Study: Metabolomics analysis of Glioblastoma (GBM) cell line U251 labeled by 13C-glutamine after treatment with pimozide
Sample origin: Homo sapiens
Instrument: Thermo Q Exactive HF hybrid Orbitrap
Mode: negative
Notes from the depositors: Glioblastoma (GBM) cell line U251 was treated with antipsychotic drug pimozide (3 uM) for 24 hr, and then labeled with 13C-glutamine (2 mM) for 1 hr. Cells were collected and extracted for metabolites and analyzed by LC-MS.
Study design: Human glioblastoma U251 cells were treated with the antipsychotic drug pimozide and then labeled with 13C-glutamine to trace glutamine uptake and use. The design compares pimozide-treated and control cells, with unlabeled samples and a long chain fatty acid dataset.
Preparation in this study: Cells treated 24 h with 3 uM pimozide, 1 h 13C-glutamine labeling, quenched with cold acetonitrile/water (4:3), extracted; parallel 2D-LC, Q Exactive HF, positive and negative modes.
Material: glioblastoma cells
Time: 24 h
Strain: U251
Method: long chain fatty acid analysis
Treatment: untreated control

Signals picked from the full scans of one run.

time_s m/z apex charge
303 222.956 1.3e5 -
303 279.233 9.0e4 1
303 207.140 8.2e4 -
303 365.919 6.4e4 -
303 199.171 5.9e4 -
303 351.904 5.7e4 -
303 263.958 2.0e5 -
303 221.947 2.9e5 -
303 380.245 7.2e4 -
303 213.042 5.5e4 -
303 187.942 1.2e5 -
304 255.124 3.0e5 1
304 187.098 7.8e4 -
304 221.119 6.9e4 -
304 292.989 6.0e4 -
304 247.983 7.7e4 -
304 271.192 7.6e4 -
304 207.932 6.9e4 -
304 189.958 9.5e4 -
305 185.119 1.6e5 -
305 207.968 1.3e5 -
305 282.252 1.2e5 -
305 199.135 2.8e5 -
305 215.129 8.5e4 -
307 269.140 2.2e5 -
308 227.129 7.5e4 -
312 311.151 1.1e5 1
316 281.176 6.5e4 1
320 346.260 5.6e4 -
320 225.150 1.1e5 -
321 608.322 7.5e4 1
322 330.175 1.7e5 -
328 237.114 1.2e5 -
329 329.177 9.6e4 -
332 431.229 1.3e5 -
332 279.127 5.5e4 -
332 215.166 9.2e4 -
333 187.135 1.9e5 1
333 357.192 1.2e5 1
334 285.126 1.3e5 1
335 297.219 2.4e5 1
335 215.129 6.3e4 -
335 283.119 5.6e4 -
337 708.869 1.3e5 2
338 299.187 9.7e4 -
339 290.198 8.6e4 1
340 193.087 3.1e5 -
343 256.192 1.6e5 -
345 227.129 1.4e5 -
348 242.148 9.7e4 -
348 359.256 6.2e4 -
348 197.155 1.8e5 1
348 373.271 1.3e5 1
349 283.239 8.5e4 1
350 346.235 3.2e5 1
350 319.216 2.5e5 1
350 326.246 1.4e5 1
350 397.233 7.4e4 -
356 211.036 5.6e4 -
359 254.148 9.6e4 -
360 201.150 1.3e5 -
360 219.103 1.3e5 -
365 240.067 7.8e4 -
366 255.106 8.7e4 1
371 237.150 2.1e5 1
371 279.127 8.5e4 -
371 191.108 3.0e5 1
371 460.221 8.2e4 1
372 223.030 6.9e4 -
372 239.060 2.8e5 -
373 301.120 5.6e4 -
373 229.181 6.6e4 -
374 207.140 7.7e4 -
376 471.260 2.2e5 -
376 457.245 1.8e5 -
376 218.989 8.2e4 -
377 372.276 8.3e4 1
377 474.236 6.5e4 -
377 358.260 7.1e4 -
377 472.264 6.0e4 -
377 273.092 6.0e4 -
377 338.123 7.1e4 -
378 353.070 1.5e5 1
378 382.073 1.5e5 1
378 461.181 7.9e4 1
378 343.177 7.6e4 -
378 289.121 6.4e4 -
378 321.133 2.9e5 1
378 227.166 1.9e5 -
378 335.149 1.4e5 -
378 290.090 8.9e4 -
379 327.164 5.6e4 -
381 445.187 1.6e5 -
381 431.171 1.5e5 1
381 220.049 6.0e4 -
381 383.050 1.9e5 1
382 253.180 1.7e5 1
382 437.302 6.8e4 1
382 451.318 5.7e4 -
384 255.106 2.9e5 1
